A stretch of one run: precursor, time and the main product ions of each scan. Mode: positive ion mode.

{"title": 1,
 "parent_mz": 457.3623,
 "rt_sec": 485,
 "ions": [[95.0887, 7], [109.1023, 11], [133.0988, 7], [149.0616, 11], [149.1311, 9], [215.1456, 16], [403.3456, 17], [421.3478, 65], [422.3510, 11], [437.3455, 21], [439.3607, 12], [455.2630, 7], [455.3565, 100]]}

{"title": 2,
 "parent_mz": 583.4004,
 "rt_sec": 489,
 "ions": [[117.0897, 3], [157.1034, 2], [175.1333, 2], [233.1724, 2], [267.1607, 4], [337.1031, 3], [389.2422, 2], [487.3348, 1], [580.3989, 2], [580.8882, 2], [583.3995, 100]]}

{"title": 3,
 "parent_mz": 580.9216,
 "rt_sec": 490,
 "ions": [[117.0930, 100], [175.1362, 52], [267.1595, 73], [337.1059, 97], [447.2927, 77], [505.3367, 83], [506.3422, 42]]}

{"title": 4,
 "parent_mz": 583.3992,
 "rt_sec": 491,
 "ions": [[175.1359, 2], [255.1575, 2], [267.1590, 4], [337.1059, 3], [389.2498, 3], [483.3684, 2], [563.3901, 2], [580.3892, 2], [580.8909, 2], [581.3875, 2], [583.3987, 100]]}

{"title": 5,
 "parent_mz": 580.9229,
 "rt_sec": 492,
 "ions": [[152.9967, 5], [162.9788, 8], [180.9914, 41], [199.0009, 9], [216.9917, 7], [219.0063, 5], [235.0002, 33], [237.0555, 10], [244.9860, 16], [262.9970, 100], [263.9997, 9], [267.1586, 4], [281.0074, 7], [319.0596, 18], [337.1116, 6], [375.1233, 5], [393.1344, 5], [449.1968, 8]]}

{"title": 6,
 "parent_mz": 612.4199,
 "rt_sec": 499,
 "ions": [[117.0910, 2], [267.1578, 4], [337.1085, 3], [609.2940, 4], [609.3460, 18], [609.4089, 4], [609.9053, 2], [610.3505, 13], [612.4206, 100]]}

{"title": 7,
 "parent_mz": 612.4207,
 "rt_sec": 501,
 "ions": [[117.0939, 2], [175.1324, 3], [180.9900, 2], [233.1750, 1], [269.1423, 2], [313.1975, 2], [315.0967, 2], [337.1114, 2], [409.1342, 2], [505.3367, 1], [609.3434, 9], [609.4264, 3], [609.8939, 2], [610.3502, 6], [610.4144, 2], [612.4201, 100]]}

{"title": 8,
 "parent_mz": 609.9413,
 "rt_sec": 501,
 "ions": [[117.0903, 49], [175.1334, 100], [283.2668, 47], [313.2010, 35], [337.1046, 77], [365.1390, 52], [389.2434, 40], [447.3022, 59], [505.3467, 65]]}

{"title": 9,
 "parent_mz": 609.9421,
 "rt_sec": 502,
 "ions": [[99.0829, 59], [117.0913, 100], [175.1324, 87], [313.2003, 56], [365.1457, 64], [389.2469, 49], [447.2976, 65], [505.3347, 53]]}

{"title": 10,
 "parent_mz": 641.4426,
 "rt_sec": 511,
 "ions": [[117.0924, 5], [149.0584, 5], [283.2602, 8], [325.1981, 24], [326.2033, 7], [337.1063, 19], [338.1141, 5], [638.4193, 5], [641.4433, 100]]}

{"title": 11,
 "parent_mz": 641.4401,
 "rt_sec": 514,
 "ions": [[117.0890, 3], [175.1339, 2], [283.2603, 2], [325.2012, 5], [337.1053, 6], [389.2513, 4], [447.2901, 2], [505.3364, 3], [639.4291, 2], [641.4390, 100]]}

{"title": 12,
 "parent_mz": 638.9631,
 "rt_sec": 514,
 "ions": [[117.0907, 70], [175.1340, 41], [233.1741, 37], [325.2008, 95], [337.1060, 100], [389.2549, 35], [447.2935, 29], [637.4072, 26]]}

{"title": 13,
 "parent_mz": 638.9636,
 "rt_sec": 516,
 "ions": [[115.0789, 25], [117.0921, 100], [157.1046, 22], [175.1331, 51], [186.1251, 30], [233.1796, 50], [313.2011, 25], [325.1989, 50], [331.2031, 19], [337.1064, 81], [389.2515, 30], [447.2988, 37], [505.3396, 29], [563.3890, 24], [621.4177, 38]]}

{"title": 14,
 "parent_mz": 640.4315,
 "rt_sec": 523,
 "ions": [[115.0757, 6], [325.1999, 18], [337.1067, 17], [365.1364, 4], [640.4310, 100]]}

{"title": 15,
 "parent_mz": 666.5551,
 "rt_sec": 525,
 "ions": [[73.0678, 100], [117.0918, 27], [145.1229, 64], [233.1773, 27], [337.1090, 58], [365.1362, 49], [663.4360, 26], [664.4939, 25]]}

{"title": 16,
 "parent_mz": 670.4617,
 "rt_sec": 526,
 "ions": [[117.0920, 7], [175.1359, 1], [325.2045, 1], [331.2080, 2], [337.1061, 2], [365.1400, 2], [387.2467, 2], [389.2572, 3], [447.2977, 4], [563.3872, 2], [621.4279, 1], [667.5202, 1], [667.9532, 1], [670.4609, 100]]}

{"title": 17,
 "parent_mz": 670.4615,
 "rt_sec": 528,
 "ions": [[99.0810, 1], [117.0914, 3], [157.1035, 1], [175.1344, 1], [186.1252, 1], [233.1756, 1], [331.2193, 2], [337.1047, 3], [365.1429, 1], [389.2472, 2], [390.2605, 1], [447.2907, 3], [448.3032, 1], [505.3374, 2], [563.3784, 2], [621.4263, 2], [667.4591, 1], [670.4612, 100]]}

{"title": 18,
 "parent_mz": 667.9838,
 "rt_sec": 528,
 "ions": [[99.0814, 38], [117.0899, 100], [157.1012, 33], [157.1234, 41], [175.1346, 92], [186.1259, 62], [215.1410, 19], [233.1751, 49], [337.1028, 53], [365.1413, 27], [371.2371, 19], [389.2534, 68], [447.2938, 71], [505.3325, 58], [563.3790, 30], [564.3755, 27], [621.4180, 19], [666.4324, 19]]}

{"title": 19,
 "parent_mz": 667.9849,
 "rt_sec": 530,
 "ions": [[81.0312, 26], [117.0916, 100], [157.1006, 27], [157.1244, 37], [186.1242, 42], [215.1495, 29], [233.1791, 51], [313.2054, 29], [331.2092, 35], [337.1075, 83], [365.1467, 43], [389.2524, 59], [447.2978, 77], [505.3386, 88], [563.3842, 68], [564.3860, 26], [621.4169, 42], [665.4911, 24]]}

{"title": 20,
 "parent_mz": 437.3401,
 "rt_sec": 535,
 "ions": [[197.0144, 5], [437.3414, 100]]}

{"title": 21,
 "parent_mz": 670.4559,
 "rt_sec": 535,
 "ions": [[156.0935, 5], [325.1942, 5], [337.1062, 17], [338.1083, 5], [365.1398, 11], [389.2570, 5], [447.2865, 5], [459.3198, 6], [670.4534, 100]]}

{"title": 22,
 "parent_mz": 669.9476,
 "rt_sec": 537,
 "ions": [[115.0742, 9], [225.0745, 7], [337.1063, 19], [338.1049, 12], [365.1346, 9], [631.1729, 8], [667.4576, 16], [669.9525, 100]]}

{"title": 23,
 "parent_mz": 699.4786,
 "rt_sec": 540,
 "ions": [[99.0810, 2], [115.0737, 1], [117.0913, 4], [157.1055, 1], [157.1252, 2], [175.1306, 2], [186.1237, 1], [215.1476, 1], [233.1765, 2], [313.1987, 3], [337.1029, 2], [389.2554, 2], [447.2924, 4], [505.3322, 3], [563.3727, 3], [621.4147, 2], [679.4558, 3], [699.4788, 100]]}

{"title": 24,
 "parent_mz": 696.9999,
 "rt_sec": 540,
 "ions": [[81.0303, 17], [117.0910, 76], [157.1039, 25], [157.1209, 24], [175.1311, 100], [186.1229, 60], [233.1727, 32], [313.1937, 26], [331.2029, 16], [337.1022, 31], [371.2407, 18], [389.2550, 28], [447.2912, 81], [505.3317, 30], [563.3768, 46], [621.4204, 37], [679.4598, 21], [680.4618, 17]]}

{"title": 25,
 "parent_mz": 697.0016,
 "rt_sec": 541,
 "ions": [[117.0898, 79], [157.1210, 42], [175.1313, 72], [186.1229, 47], [233.1736, 49], [313.1953, 32], [331.2132, 35], [337.1062, 53], [371.2401, 26], [389.2535, 100], [447.2918, 68], [448.2960, 28], [505.3295, 54], [506.3345, 34], [563.3735, 49], [621.4146, 38], [622.4224, 25], [679.4636, 43]]}

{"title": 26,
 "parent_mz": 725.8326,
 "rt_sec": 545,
 "ions": [[117.0914, 6], [186.1223, 6], [233.1754, 4], [313.1998, 4], [337.1016, 7], [351.2249, 4], [409.7660, 4], [438.2922, 8], [447.2886, 10], [467.3082, 6], [496.3319, 6], [505.3351, 4], [525.8538, 4], [554.3825, 4], [563.3770, 4], [621.4139, 6], [679.4517, 8], [725.8338, 100]]}

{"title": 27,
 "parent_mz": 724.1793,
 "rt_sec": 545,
 "ions": [[117.0917, 77], [157.1230, 37], [175.1355, 52], [313.1975, 51], [337.1067, 45], [380.2448, 64], [389.2542, 38], [409.2663, 93], [438.2878, 83], [447.2914, 100], [467.3107, 39], [496.3258, 36], [505.3409, 50], [525.3475, 45], [563.3823, 89], [583.3907, 48], [621.4185, 88], [679.4586, 64]]}

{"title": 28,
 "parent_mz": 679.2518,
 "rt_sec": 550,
 "ions": [[337.1049, 46], [338.1082, 11], [365.1357, 100], [366.1393, 22], [367.1429, 4]]}

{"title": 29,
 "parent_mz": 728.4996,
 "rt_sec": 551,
 "ions": [[117.0902, 2], [157.1039, 3], [175.1311, 3], [186.1213, 2], [331.2093, 3], [337.1022, 2], [389.2506, 4], [447.2912, 5], [505.3312, 4], [563.3763, 3], [621.4066, 2], [679.4523, 3], [725.4994, 32], [725.8339, 41], [726.1674, 32], [726.5051, 12], [726.8424, 5], [728.5001, 100]]}

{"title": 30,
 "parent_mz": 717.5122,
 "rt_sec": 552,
 "ions": [[117.0911, 100], [157.1051, 41], [175.1320, 69], [186.1238, 22], [233.1735, 30], [331.2088, 24], [371.2380, 26], [380.2469, 30], [389.2517, 41], [409.2667, 33], [438.2896, 31], [447.2944, 71], [467.3097, 35], [496.3314, 36], [505.3344, 58], [563.3762, 34], [621.4146, 42], [679.4614, 41]]}

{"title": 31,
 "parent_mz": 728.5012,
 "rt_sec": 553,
 "ions": [[117.0891, 3], [175.1324, 2], [186.1227, 1], [233.1734, 3], [331.2076, 1], [337.1042, 2], [389.2502, 4], [447.2919, 3], [505.3332, 3], [563.3800, 3], [621.4249, 3], [679.4630, 2], [725.4996, 21], [725.8337, 24], [726.1666, 19], [726.5032, 11], [726.8395, 4], [728.5002, 100]]}

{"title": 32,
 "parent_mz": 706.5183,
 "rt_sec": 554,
 "ions": [[79.0675, 5], [87.0435, 14], [99.0810, 15], [108.0852, 25], [115.0747, 19], [117.0900, 50], [118.0933, 4], [137.1065, 9], [157.1213, 24], [159.1379, 5], [175.1320, 32], [233.1730, 19], [291.2153, 5], [309.2184, 5], [337.1071, 7], [365.1342, 100], [366.1367, 22], [367.2687, 4]]}

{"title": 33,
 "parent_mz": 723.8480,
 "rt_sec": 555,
 "ions": [[117.0905, 81], [157.1036, 51], [157.1184, 37], [175.1323, 69], [233.1743, 40], [313.1978, 40], [337.1038, 75], [380.2486, 30], [389.2494, 80], [438.2843, 34], [447.2941, 100], [467.3116, 42], [505.3357, 76], [525.3555, 41], [563.3776, 67], [621.4184, 60], [622.4285, 31], [679.4622, 54]]}

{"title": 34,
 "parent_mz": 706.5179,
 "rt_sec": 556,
 "ions": [[87.0449, 9], [99.0792, 12], [108.0861, 22], [115.0751, 18], [117.0904, 40], [137.1073, 12], [157.1228, 15], [166.1276, 4], [175.1321, 19], [233.1743, 18], [337.1017, 9], [338.1092, 3], [365.1353, 100], [366.1400, 24], [371.2373, 3], [425.3102, 4], [483.3537, 3], [563.3827, 3]]}

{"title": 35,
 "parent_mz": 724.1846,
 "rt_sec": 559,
 "ions": [[99.0810, 62], [115.0742, 80], [117.0913, 90], [233.1744, 55], [337.1059, 71], [371.2400, 60], [389.2480, 97], [409.2687, 56], [438.2869, 94], [447.2882, 100], [467.3132, 79], [467.8107, 66], [496.3302, 56], [496.8371, 69], [505.3331, 73], [563.3809, 59], [621.4193, 71], [679.4568, 84]]}

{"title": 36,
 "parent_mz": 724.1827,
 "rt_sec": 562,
 "ions": [[115.0744, 41], [117.0879, 57], [175.1338, 67], [337.1062, 41], [380.2473, 58], [380.7471, 50], [389.2490, 54], [409.2669, 43], [438.2892, 49], [447.2939, 72], [467.3083, 100], [467.8076, 51], [496.3298, 51], [505.3356, 52], [563.3817, 43], [583.3950, 45], [621.4196, 50], [679.4625, 46]]}

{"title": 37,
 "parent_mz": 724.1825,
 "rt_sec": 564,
 "ions": [[117.0904, 75], [175.1334, 56], [233.1736, 53], [313.1974, 68], [337.1043, 61], [380.2451, 92], [389.2508, 81], [409.2670, 82], [438.2843, 94], [447.2900, 100], [467.3125, 100], [467.8130, 58], [496.3317, 53], [505.3302, 68], [525.3520, 50], [583.3914, 52], [621.4260, 77], [679.4623, 80]]}

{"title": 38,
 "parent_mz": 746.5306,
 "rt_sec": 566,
 "ions": [[115.0756, 45], [117.0909, 100], [157.1022, 28], [157.1224, 37], [175.1328, 72], [184.0720, 51], [186.1231, 28], [233.1740, 55], [313.1958, 24], [331.2072, 25], [389.2511, 58], [447.2928, 97], [505.3350, 63], [563.3768, 52], [564.3785, 28], [621.4199, 58], [679.4669, 33], [737.5001, 31]]}

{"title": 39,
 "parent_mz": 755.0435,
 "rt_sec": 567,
 "ions": [[115.0746, 53], [117.0910, 100], [157.1033, 44], [157.1220, 40], [175.1332, 70], [184.0740, 32], [186.1234, 45], [215.1454, 47], [233.1734, 49], [389.2509, 84], [447.2933, 72], [448.2955, 33], [505.3340, 95], [506.3419, 30], [563.3777, 82], [621.4165, 70], [679.4636, 60], [737.5016, 42]]}

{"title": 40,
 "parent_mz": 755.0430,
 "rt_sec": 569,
 "ions": [[115.0763, 43], [117.0909, 74], [175.1324, 66], [184.0722, 30], [186.1250, 52], [233.1752, 40], [313.1971, 41], [331.2091, 33], [337.1042, 32], [387.2366, 43], [389.2502, 100], [447.2953, 87], [505.3332, 56], [563.3741, 73], [621.4140, 38], [622.4218, 29], [679.4599, 38], [737.5049, 45]]}

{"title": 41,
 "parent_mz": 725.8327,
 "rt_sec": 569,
 "ions": [[117.0916, 5], [175.1334, 5], [233.1735, 4], [371.2406, 4], [380.2450, 5], [389.2541, 5], [409.2681, 5], [438.2874, 7], [438.7919, 5], [447.2939, 8], [467.3071, 7], [496.3296, 4], [505.3369, 5], [525.3489, 4], [583.8948, 3], [621.4196, 6], [679.4601, 8], [725.8328, 100]]}

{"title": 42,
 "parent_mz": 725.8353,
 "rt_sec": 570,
 "ions": [[117.0907, 7], [175.1319, 4], [351.2254, 4], [380.2453, 8], [389.2498, 5], [409.2668, 7], [409.7672, 5], [438.2874, 8], [447.2925, 4], [467.3136, 7], [496.3294, 10], [496.8321, 4], [505.3303, 5], [525.3516, 7], [563.3831, 5], [621.4147, 6], [679.4554, 5], [725.8337, 100]]}

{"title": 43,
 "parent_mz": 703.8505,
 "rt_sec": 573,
 "ions": [[99.0789, 6], [108.0835, 6], [115.0738, 10], [117.0899, 17], [157.1225, 7], [175.1328, 24], [176.1351, 4], [184.0742, 5], [337.0988, 9], [365.1357, 100], [366.1387, 22]]}

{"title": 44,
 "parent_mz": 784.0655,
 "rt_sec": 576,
 "ions": [[99.0795, 28], [117.0903, 73], [157.1014, 28], [157.1227, 38], [175.1318, 69], [184.0732, 100], [186.1251, 40], [215.1429, 26], [233.1695, 37], [389.2503, 44], [447.2935, 78], [505.3380, 83], [563.3780, 56], [621.4191, 65], [679.4641, 46], [680.4654, 29], [737.5016, 31], [738.5050, 26]]}

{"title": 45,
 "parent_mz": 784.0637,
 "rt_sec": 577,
 "ions": [[99.0809, 39], [115.0750, 30], [117.0908, 90], [157.1194, 43], [175.1322, 95], [184.0734, 82], [186.1224, 63], [215.1441, 28], [233.1752, 32], [389.2508, 100], [447.2909, 77], [505.3322, 70], [563.3759, 83], [621.4200, 82], [622.4168, 29], [679.4603, 51], [737.5062, 53], [738.5043, 28]]}

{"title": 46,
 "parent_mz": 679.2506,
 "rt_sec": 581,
 "ions": [[337.1042, 48], [338.1050, 10], [365.1347, 100], [366.1382, 22], [367.1420, 4]]}

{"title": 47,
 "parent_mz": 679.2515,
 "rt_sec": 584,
 "ions": [[337.1036, 46], [338.1066, 9], [365.1356, 100], [366.1379, 21], [367.1428, 3]]}

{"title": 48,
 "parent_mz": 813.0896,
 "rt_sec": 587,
 "ions": [[115.0759, 42], [117.0896, 66], [157.1200, 34], [175.1316, 70], [184.0730, 100], [186.1232, 68], [215.1435, 28], [233.1751, 45], [313.2007, 32], [337.1049, 87], [389.2469, 42], [390.2549, 33], [447.2876, 62], [505.3314, 51], [563.3737, 83], [621.4208, 91], [679.4636, 58], [737.5217, 40]]}

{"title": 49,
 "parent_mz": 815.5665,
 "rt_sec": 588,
 "ions": [[99.0799, 2], [117.0905, 5], [157.1011, 3], [175.1331, 3], [184.0726, 5], [186.1213, 4], [233.1743, 3], [313.1946, 3], [337.1024, 3], [389.2507, 6], [447.2914, 5], [505.3387, 5], [563.3778, 5], [564.3843, 3], [621.4202, 5], [679.4607, 4], [737.5006, 3], [815.5656, 100]]}

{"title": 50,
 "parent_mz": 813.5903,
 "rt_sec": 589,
 "ions": [[117.0915, 79], [157.1038, 36], [175.1333, 86], [184.0733, 95], [186.1223, 60], [215.1423, 25], [233.1750, 41], [291.2169, 27], [337.1018, 45], [389.2505, 70], [447.2926, 100], [505.3339, 97], [563.3798, 87], [564.3759, 28], [621.4207, 99], [679.4605, 88], [737.5045, 85], [795.5427, 44]]}

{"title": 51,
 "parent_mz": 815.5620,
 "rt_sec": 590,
 "ions": [[117.0898, 4], [157.1034, 3], [157.1202, 2], [175.1315, 3], [184.0740, 3], [186.1223, 3], [215.1440, 2], [233.1744, 3], [337.1008, 3], [389.2485, 5], [447.2943, 6], [505.3352, 5], [563.3761, 5], [621.4166, 4], [679.4606, 4], [737.4991, 3], [795.5430, 2], [815.5632, 100]]}

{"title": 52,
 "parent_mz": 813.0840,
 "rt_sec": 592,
 "ions": [[115.0747, 26], [117.0904, 100], [175.1319, 51], [184.0735, 39], [186.1220, 50], [215.1458, 30], [233.1741, 41], [331.2114, 31], [389.2494, 72], [445.2733, 26], [447.2931, 79], [505.3350, 73], [563.3741, 70], [564.3821, 40], [621.4145, 49], [679.4658, 50], [737.5045, 53], [795.5576, 26]]}

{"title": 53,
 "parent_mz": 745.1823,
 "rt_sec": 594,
 "ions": [[117.0911, 8], [186.1232, 7], [313.1963, 7], [337.1055, 7], [389.2510, 11], [409.7655, 6], [438.2892, 10], [438.7917, 8], [467.3052, 9], [467.8117, 7], [496.3324, 14], [496.8318, 6], [505.3297, 8], [525.3502, 8], [621.4165, 6], [679.4650, 7], [737.5020, 10], [745.1808, 100]]}

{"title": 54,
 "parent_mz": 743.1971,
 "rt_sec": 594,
 "ions": [[117.0891, 71], [175.1325, 50], [233.1737, 62], [337.1015, 100], [380.2438, 74], [409.2691, 41], [409.7651, 40], [438.7788, 38], [447.2886, 44], [467.3123, 53], [496.3337, 71], [505.3352, 59], [525.3516, 40], [554.8807, 49], [563.3739, 41], [583.3930, 51], [679.4654, 75], [737.4996, 52]]}

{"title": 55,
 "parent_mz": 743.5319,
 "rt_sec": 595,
 "ions": [[117.0913, 44], [157.1018, 38], [337.1038, 60], [351.2276, 42], [380.2512, 36], [389.2509, 58], [409.2604, 70], [438.2859, 56], [447.2921, 96], [467.3135, 100], [496.3324, 69], [505.3353, 44], [525.3506, 65], [525.8549, 39], [554.3671, 52], [621.4156, 41], [679.4583, 76], [737.5001, 59]]}

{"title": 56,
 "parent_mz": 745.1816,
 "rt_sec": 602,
 "ions": [[117.0915, 7], [175.1327, 6], [186.1250, 5], [380.2473, 5], [389.2495, 7], [409.2667, 11], [409.7693, 5], [438.2832, 10], [447.2935, 9], [467.3108, 10], [467.8112, 6], [496.3328, 7], [505.3357, 9], [525.3512, 5], [563.3768, 5], [621.4237, 5], [679.4544, 7], [745.1833, 100]]}

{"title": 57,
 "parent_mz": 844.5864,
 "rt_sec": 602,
 "ions": [[115.0765, 3], [117.0906, 8], [157.1015, 4], [157.1234, 3], [175.1326, 5], [186.1255, 6], [313.1980, 3], [331.2106, 4], [337.1010, 4], [389.2496, 5], [447.2921, 7], [505.3337, 5], [506.3415, 3], [563.3742, 7], [621.4167, 4], [679.4617, 7], [737.5099, 4], [844.5840, 100]]}

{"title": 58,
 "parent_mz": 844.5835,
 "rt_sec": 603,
 "ions": [[99.0795, 3], [117.0914, 4], [157.1028, 4], [157.1194, 3], [175.1334, 3], [186.1226, 3], [233.1715, 2], [337.1030, 3], [389.2519, 5], [447.2915, 8], [505.3290, 5], [563.3728, 6], [621.4176, 5], [622.4272, 3], [679.4619, 5], [737.4992, 3], [795.5341, 3], [844.5857, 100]]}

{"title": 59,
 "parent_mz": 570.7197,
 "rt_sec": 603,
 "ions": [[117.0921, 7], [174.0681, 6], [203.0924, 10], [204.0898, 9], [232.1137, 8], [233.1126, 8], [247.0477, 5], [249.0635, 12], [251.0577, 8], [261.1402, 7], [331.2103, 7], [337.1006, 8], [365.1431, 8], [563.3749, 7], [570.7194, 100]]}

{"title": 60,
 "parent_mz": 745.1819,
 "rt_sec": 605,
 "ions": [[117.0902, 6], [175.1323, 8], [380.2435, 6], [389.2516, 7], [409.2669, 6], [438.2868, 9], [438.7899, 5], [447.2921, 7], [467.3085, 8], [496.3312, 10], [496.8280, 5], [505.3376, 9], [525.3540, 5], [554.3759, 6], [621.4172, 7], [679.4560, 6], [737.5068, 9], [745.1808, 100]]}

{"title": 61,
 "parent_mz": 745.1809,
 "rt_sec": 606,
 "ions": [[117.0900, 5], [380.2437, 5], [389.2513, 7], [409.2659, 9], [438.2905, 11], [438.7877, 5], [447.2925, 6], [467.3084, 10], [467.8133, 6], [496.3283, 11], [505.3348, 5], [525.3599, 6], [554.8757, 5], [563.3801, 5], [621.4224, 7], [679.4600, 9], [737.5063, 9], [745.1802, 100]]}

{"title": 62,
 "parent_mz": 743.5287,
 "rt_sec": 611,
 "ions": [[117.0909, 54], [175.1311, 49], [351.2261, 40], [380.2463, 56], [389.2479, 62], [409.2678, 76], [438.2878, 49], [447.2928, 80], [467.3118, 86], [496.3321, 100], [496.8343, 49], [505.3303, 60], [525.3538, 60], [563.3804, 61], [621.4189, 49], [679.4611, 50], [737.5017, 73], [738.5034, 45]]}

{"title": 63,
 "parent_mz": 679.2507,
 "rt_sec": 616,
 "ions": [[337.1039, 49], [338.1078, 8], [365.1360, 100], [366.1382, 21], [367.1397, 3]]}

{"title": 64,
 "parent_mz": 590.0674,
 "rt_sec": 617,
 "ions": [[155.0804, 4], [175.0680, 5], [175.1326, 4], [203.0904, 5], [232.1147, 6], [249.0599, 4], [251.0609, 3], [261.1339, 3], [313.1980, 6], [365.1435, 6], [389.2517, 4], [409.7748, 3], [423.1892, 3], [447.2924, 7], [505.3331, 6], [541.2748, 3], [587.5524, 4], [590.0668, 100]]}

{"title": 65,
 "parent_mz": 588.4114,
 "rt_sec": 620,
 "ions": [[174.0729, 66], [232.1181, 84], [261.1355, 100], [337.0987, 60], [447.2938, 78], [563.3739, 79]]}

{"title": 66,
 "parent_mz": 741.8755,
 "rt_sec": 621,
 "ions": [[117.0903, 72], [175.1325, 56], [186.1232, 54], [380.2478, 69], [389.2506, 52], [409.2675, 98], [438.2863, 88], [438.7947, 63], [447.2931, 74], [467.3085, 64], [467.8077, 50], [496.3327, 100], [505.3345, 52], [525.3517, 60], [554.3747, 44], [621.4190, 57], [679.4638, 46], [737.5100, 82]]}

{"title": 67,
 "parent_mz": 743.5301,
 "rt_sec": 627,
 "ions": [[87.0445, 43], [115.0746, 41], [117.0920, 100], [175.1351, 55], [331.2075, 38], [371.2437, 45], [380.2479, 40], [409.2698, 65], [438.2884, 80], [438.7892, 47], [447.2947, 61], [467.3069, 60], [467.8101, 50], [496.3314, 52], [505.3357, 44], [621.4172, 43], [679.4672, 37], [737.5012, 63]]}

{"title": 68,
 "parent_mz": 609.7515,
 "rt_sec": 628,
 "ions": [[117.0897, 3], [174.0738, 6], [175.0707, 4], [175.1314, 3], [232.1121, 4], [233.1141, 3], [247.0462, 3], [249.0595, 4], [313.1960, 5], [380.2497, 4], [389.2524, 8], [409.2640, 3], [447.2941, 10], [505.3317, 5], [525.3508, 3], [563.3800, 6], [564.3843, 3], [609.7484, 100]]}

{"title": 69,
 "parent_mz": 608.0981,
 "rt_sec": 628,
 "ions": [[117.0922, 37], [161.0815, 35], [174.0714, 64], [203.0945, 48], [249.0636, 49], [261.1304, 36], [313.1962, 35], [371.2390, 40], [380.2478, 34], [389.2558, 100], [390.2565, 39], [409.2659, 76], [409.7685, 40], [438.2900, 61], [447.2932, 97], [467.3093, 49], [505.3328, 52], [563.3787, 48]]}

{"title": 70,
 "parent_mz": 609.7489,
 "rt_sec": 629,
 "ions": [[117.0931, 4], [174.0717, 4], [175.1345, 4], [203.0916, 6], [232.1121, 3], [249.0621, 3], [251.0576, 3], [331.2060, 3], [371.2372, 3], [389.2489, 7], [409.2675, 6], [438.2863, 4], [438.7861, 3], [447.2941, 8], [505.3345, 8], [506.3382, 3], [563.3768, 7], [609.7473, 100]]}

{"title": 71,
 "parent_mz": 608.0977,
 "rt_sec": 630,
 "ions": [[117.0902, 76], [157.1024, 52], [174.0733, 78], [175.0668, 40], [186.1231, 37], [203.0899, 87], [232.1145, 50], [233.1734, 37], [261.1354, 62], [351.2239, 64], [365.1418, 72], [389.2541, 72], [409.2657, 51], [438.2933, 47], [447.2924, 100], [467.8100, 40], [505.3319, 93], [563.3793, 61]]}

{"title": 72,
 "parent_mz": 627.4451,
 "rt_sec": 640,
 "ions": [[117.0917, 24], [155.0769, 25], [174.0728, 23], [233.1784, 19], [261.1353, 14], [380.2426, 21], [389.2496, 20], [409.2700, 20], [409.7715, 14], [447.2912, 40], [448.2961, 18], [467.3114, 24], [505.3333, 35], [525.3513, 22], [563.3784, 24], [621.4243, 30], [624.0352, 100], [625.0377, 16]]}

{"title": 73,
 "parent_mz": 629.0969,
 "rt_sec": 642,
 "ions": [[117.0907, 8], [174.0698, 6], [175.1315, 7], [247.0449, 4], [331.2078, 5], [371.2401, 4], [380.2489, 6], [389.2527, 9], [409.2646, 6], [429.2810, 4], [438.2856, 8], [447.2928, 12], [467.3117, 6], [505.3369, 8], [506.3393, 4], [563.3734, 6], [621.4188, 11], [629.0951, 100]]}

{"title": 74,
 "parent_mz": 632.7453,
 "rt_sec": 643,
 "ions": [[174.0710, 11], [175.0678, 8], [203.0936, 9], [209.0295, 7], [232.1147, 7], [247.0447, 8], [249.0603, 7], [289.0925, 8], [365.1465, 7], [447.2903, 9], [505.3320, 8], [563.3720, 6], [621.4292, 7], [628.7662, 7], [629.0960, 40], [629.4321, 100], [629.7628, 47], [630.0891, 12]]}

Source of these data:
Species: Homo sapiens
Acquired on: maXis
Study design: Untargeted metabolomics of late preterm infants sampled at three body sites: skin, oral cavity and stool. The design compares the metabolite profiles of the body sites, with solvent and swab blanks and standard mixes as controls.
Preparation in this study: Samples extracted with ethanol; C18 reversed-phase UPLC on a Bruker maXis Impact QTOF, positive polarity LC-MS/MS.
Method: C18 RP-UPLC maXis Impact positive mode
Clinical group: healthy late preterm infant
Material: feces
